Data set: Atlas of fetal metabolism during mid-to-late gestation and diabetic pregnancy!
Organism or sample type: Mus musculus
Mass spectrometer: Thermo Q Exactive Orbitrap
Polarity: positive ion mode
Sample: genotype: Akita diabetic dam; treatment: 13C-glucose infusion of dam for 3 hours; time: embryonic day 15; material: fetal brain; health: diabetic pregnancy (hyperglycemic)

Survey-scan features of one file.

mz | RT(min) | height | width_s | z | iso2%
191.0761 | 12.82 | 1.0e5 | 27 | - | -
212.0624 | 12.82 | 1.0e5 | 74 | - | -
209.0742 | 12.82 | 3.5e4 | 27 | - | -
231.0686 | 12.82 | 2.5e4 | 23 | - | -
266.0777 | 12.82 | 2.0e4 | 20 | - | -
185.0681 | 12.82 | 1.7e4 | 20 | - | -
249.0663 | 12.82 | 1.7e4 | 24 | - | -
289.0523 | 12.82 | 1.4e4 | 20 | - | -
429.0353 | 12.82 | 1.0e4 | 13 | - | -
464.0164 | 12.82 | 9.9e3 | 13 | - | -
342.1686 | 12.82 | 7.9e3 | 173 | - | -
134.0807 | 12.82 | 7.7e3 | 318 | - | -
175.1791 | 12.87 | 1.9e5 | 33 | 1 | -
212.1749 | 12.87 | 9.3e4 | 102 | - | -
175.0596 | 12.87 | 8.1e4 | 13 | - | -
175.1482 | 12.87 | 4.8e4 | 33 | - | -
70.0649 | 12.87 | 2.9e4 | 13 | - | -
175.1309 | 12.87 | 2.5e4 | 33 | - | -
125.0377 | 12.87 | 1.6e4 | 417 | - | -
139.0498 | 12.87 | 9.2e3 | 359 | - | -
215.1630 | 12.87 | 7.4e3 | 324 | - | -
175.1424 | 12.93 | 1.9e5 | 17 | 1 | -
386.2052 | 12.93 | 1.6e5 | 30 | 1 | -
175.1264 | 12.93 | 1.4e5 | 30 | - | -
175.1116 | 12.93 | 1.4e5 | 30 | - | -
175.1822 | 12.93 | 7.6e4 | 20 | 1 | -
175.0861 | 12.93 | 5.1e4 | 30 | - | -
709.7888 | 12.93 | 1.7e4 | 17 | - | -
179.1315 | 12.93 | 9.8e3 | 17 | - | -
73.0640 | 12.93 | 9.8e3 | 30 | - | -
114.0549 | 12.93 | 8.6e3 | 359 | - | -
200.1639 | 12.93 | 8.5e3 | 352 | - | -
87.0787 | 12.93 | 7.6e3 | 17 | - | -
190.1437 | 12.93 | 6.3e3 | 24 | - | -
158.0920 | 12.99 | 1.4e5 | 30 | 1 | -
146.1648 | 12.99 | 1.1e5 | 535 | - | -
219.0821 | 12.99 | 9.9e4 | 24 | 1 | -
219.1079 | 12.99 | 4.3e4 | 24 | - | -
178.1284 | 12.99 | 3.7e4 | 30 | - | -
70.0650 | 12.99 | 3.7e4 | 24 | - | -
349.2292 | 12.99 | 2.6e4 | 14 | - | -
130.0973 | 12.99 | 2.5e4 | 27 | - | -
254.0914 | 12.99 | 2.5e4 | 24 | - | -
295.0767 | 12.99 | 2.3e4 | 20 | - | -
213.0740 | 12.99 | 2.2e4 | 17 | - | -
253.0954 | 12.99 | 1.8e4 | 30 | - | -
179.0900 | 12.99 | 1.4e4 | 24 | - | -
371.2112 | 12.99 | 1.3e4 | 17 | - | -
198.0965 | 12.99 | 1.1e4 | 71 | - | -
428.0351 | 12.99 | 1.1e4 | 102 | - | -
408.1870 | 12.99 | 9.6e3 | 14 | - | -
235.0974 | 12.99 | 9.0e3 | 14 | - | -
253.1790 | 12.99 | 9.0e3 | 85 | - | -
165.0700 | 12.99 | 8.8e3 | 290 | - | -
118.0515 | 12.99 | 8.7e3 | 71 | - | -
185.1165 | 12.99 | 8.1e3 | 106 | - | -
187.0959 | 12.99 | 7.8e3 | 225 | - | -
215.0155 | 12.99 | 7.6e3 | 194 | - | -
353.2055 | 12.99 | 7.5e3 | 30 | - | -
150.0262 | 12.99 | 7.0e3 | 85 | - | -
74.0235 | 12.99 | 6.3e3 | 23 | - | -
175.1248 | 13.04 | 1.2e5 | 24 | - | -
175.0957 | 13.04 | 7.1e4 | 37 | 1 | -
238.1140 | 13.04 | 4.5e4 | 24 | - | -
257.1522 | 13.04 | 4.1e4 | 30 | - | -
237.0802 | 13.04 | 2.7e4 | 20 | - | -
175.1372 | 13.04 | 2.2e4 | 27 | - | -
259.0744 | 13.04 | 1.6e4 | 20 | - | -
291.0675 | 13.04 | 1.5e4 | 273 | - | -
235.0557 | 13.04 | 1.5e4 | 14 | - | -
284.1958 | 13.04 | 1.4e4 | 57 | - | -
317.0586 | 13.04 | 1.1e4 | 17 | - | -
354.0344 | 13.04 | 9.9e3 | 82 | - | -
157.1081 | 13.04 | 9.0e3 | 17 | - | -
396.9122 | 13.04 | 8.8e3 | 280 | - | -
570.9964 | 13.04 | 8.7e3 | 57 | - | -
129.0656 | 13.04 | 7.7e3 | 314 | - | -
184.1331 | 13.04 | 6.3e3 | 27 | - | -
175.1439 | 13.10 | 1.9e5 | 34 | 1 | -
175.1333 | 13.10 | 4.9e4 | 20 | - | -
175.1512 | 13.10 | 4.3e4 | 27 | - | -
175.1016 | 13.10 | 4.1e4 | 24 | - | -
212.0652 | 13.10 | 2.2e4 | 47 | - | -
212.0727 | 13.10 | 1.6e4 | 40 | - | -
217.1789 | 13.10 | 8.4e3 | 308 | - | -
454.8675 | 13.10 | 6.9e3 | 270 | - | -
331.0009 | 13.10 | 6.1e3 | 54 | - | -
255.0966 | 13.16 | 7.7e4 | 37 | 1 | -
203.0060 | 13.16 | 2.7e4 | 159 | - | -
212.1365 | 13.16 | 1.9e4 | 283 | - | -
124.0410 | 13.16 | 1.3e4 | 403 | - | -
164.0079 | 13.16 | 9.8e3 | 131 | - | -
212.0678 | 13.16 | 9.6e3 | 65 | - | -
201.1590 | 13.16 | 8.7e3 | 122 | - | -
332.0523 | 13.16 | 8.7e3 | 82 | - | -
158.9215 | 13.16 | 8.5e3 | 205 | - | -
391.9588 | 13.16 | 8.0e3 | 235 | - | -
177.0542 | 13.16 | 7.4e3 | 345 | - | -
187.1072 | 13.16 | 7.3e3 | 297 | - | -
318.9375 | 13.16 | 7.2e3 | 222 | - | -
180.9036 | 13.16 | 7.0e3 | 135 | - | -
183.0975 | 13.16 | 6.3e3 | 27 | - | -
218.1101 | 13.16 | 6.0e3 | 27 | - | -
286.2001 | 13.16 | 5.8e3 | 107 | - | -
137.0706 | 13.21 | 2.4e5 | 30 | 1 | -
165.0670 | 13.21 | 2.0e4 | 420 | - | -
175.1545 | 13.21 | 1.9e4 | 24 | - | -
330.0718 | 13.21 | 1.1e4 | 88 | - | -
162.1120 | 13.21 | 8.9e3 | 338 | - | -
178.9856 | 13.21 | 8.7e3 | 190 | - | -
176.9611 | 13.21 | 7.8e3 | 153 | - | -
167.1062 | 13.21 | 7.3e3 | 308 | - | -
421.3202 | 13.21 | 6.3e3 | 24 | - | -
128.0817 | 13.21 | 6.1e3 | 82 | - | -
299.3044 | 13.21 | 5.6e3 | 304 | - | -
212.0487 | 13.27 | 1.2e4 | 20 | - | -
400.8857 | 13.27 | 9.9e3 | 68 | - | -
195.0645 | 13.27 | 8.8e3 | 349 | - | -
280.2622 | 13.27 | 6.8e3 | 228 | - | -
104.0988 | 13.27 | 6.7e3 | 20 | - | -
142.9477 | 13.32 | 6.1e4 | 235 | - | -
240.1700 | 13.32 | 7.0e3 | 301 | - | -
188.0914 | 13.32 | 6.1e3 | 314 | - | -
146.1172 | 13.32 | 5.5e3 | 205 | - | -
166.0640 | 13.38 | 2.9e4 | 424 | - | -
220.9244 | 13.38 | 2.0e4 | 176 | - | -
217.9493 | 13.38 | 1.6e4 | 190 | - | -
201.9723 | 13.38 | 1.3e4 | 187 | - | -
320.2168 | 13.38 | 1.2e4 | 44 | - | -
222.9202 | 13.38 | 8.9e3 | 177 | - | -
193.0011 | 13.38 | 7.2e3 | 156 | - | -
92.0709 | 13.38 | 6.5e3 | 311 | - | -
249.1953 | 13.38 | 6.4e3 | 156 | - | -
113.0710 | 13.38 | 6.1e3 | 325 | - | -
179.0100 | 13.38 | 5.5e3 | 20 | - | -
164.0664 | 13.44 | 1.7e5 | 438 | - | -
451.1178 | 13.44 | 1.0e5 | 17 | 1 | 18
122.0062 | 13.44 | 4.0e4 | 311 | 1 | 18
473.1000 | 13.44 | 3.8e4 | 20 | - | -
163.0324 | 13.44 | 2.1e4 | 307 | - | -
275.0899 | 13.44 | 2.0e4 | 266 | - | -
223.9536 | 13.44 | 1.3e4 | 215 | - | -
242.9986 | 13.44 | 9.7e3 | 184 | - | -
189.1479 | 13.44 | 9.5e3 | 94 | - | -
495.0828 | 13.44 | 9.0e3 | 13 | - | -
188.9411 | 13.44 | 6.0e3 | 62 | - | -
252.6638 | 13.44 | 6.0e3 | 13 | - | -
142.1223 | 13.44 | 5.9e3 | 201 | - | -
121.9729 | 13.44 | 5.3e3 | 24 | - | -
161.9983 | 13.44 | 5.1e3 | 27 | - | -
195.9739 | 13.44 | 4.8e3 | 24 | - | -
189.1229 | 13.49 | 1.5e4 | 30 | - | -
140.0208 | 13.49 | 6.9e3 | 277 | - | -
103.0868 | 13.49 | 6.2e3 | 20 | - | -
244.9322 | 13.49 | 5.9e3 | 37 | - | -
198.0068 | 13.49 | 5.6e3 | 69 | - | -
245.1487 | 13.49 | 4.6e3 | 94 | - | -
144.1127 | 13.55 | 4.2e4 | 27 | - | -
400.2217 | 13.55 | 2.3e4 | 24 | - | -
322.9091 | 13.55 | 9.9e3 | 146 | - | -
118.0725 | 13.55 | 7.8e3 | 65 | - | -
82.0141 | 13.55 | 7.6e3 | 249 | - | -
174.0756 | 13.55 | 5.9e3 | 27 | - | -
136.9458 | 13.55 | 4.5e3 | 17 | - | -
123.0402 | 13.61 | 1.0e5 | 520 | - | -
190.1312 | 13.61 | 8.2e4 | 27 | - | -
189.1627 | 13.61 | 5.3e4 | 27 | - | -
211.1161 | 13.61 | 4.1e4 | 27 | - | -
189.1252 | 13.61 | 4.0e4 | 27 | - | -
189.1456 | 13.61 | 1.4e4 | 27 | - | -
189.0985 | 13.61 | 1.4e4 | 20 | - | -
172.1074 | 13.61 | 1.2e4 | 20 | - | -
218.9835 | 13.61 | 1.2e4 | 204 | - | -
233.0979 | 13.61 | 1.0e4 | 24 | - | -
252.1294 | 13.61 | 7.3e3 | 17 | - | -
340.0399 | 13.61 | 5.5e3 | 27 | - | -
184.1329 | 13.61 | 4.8e3 | 84 | - | -
172.1691 | 13.61 | 4.7e3 | 59 | - | -
189.2018 | 13.66 | 3.4e4 | 27 | - | -
189.1599 | 13.66 | 3.1e4 | 20 | - | -
189.1271 | 13.66 | 2.9e4 | 24 | - | -
212.1313 | 13.66 | 2.5e4 | 31 | - | -
274.0559 | 13.66 | 1.9e4 | 287 | - | -
239.9315 | 13.66 | 8.0e3 | 284 | - | -
161.1280 | 13.66 | 6.4e3 | 73 | - | -
218.9353 | 13.66 | 6.0e3 | 37 | - | -
198.9427 | 13.66 | 5.9e3 | 170 | - | -
206.1387 | 13.66 | 5.2e3 | 52 | - | -
212.1788 | 13.72 | 3.7e4 | 24 | - | -
189.2053 | 13.72 | 2.0e4 | 31 | - | -
118.0502 | 13.72 | 8.5e3 | 298 | - | -
170.1284 | 13.72 | 5.7e3 | 70 | - | -
382.1987 | 13.72 | 5.3e3 | 98 | - | -
261.9451 | 13.72 | 5.1e3 | 34 | - | -
421.3201 | 13.72 | 4.9e3 | 27 | - | -
353.2056 | 13.72 | 4.4e3 | 42 | - | -
214.1795 | 13.78 | 5.5e3 | 133 | - | -
153.1269 | 13.78 | 5.4e3 | 281 | - | -
148.0793 | 13.78 | 5.1e3 | 56 | - | -
212.1256 | 13.83 | 4.7e4 | 24 | - | -
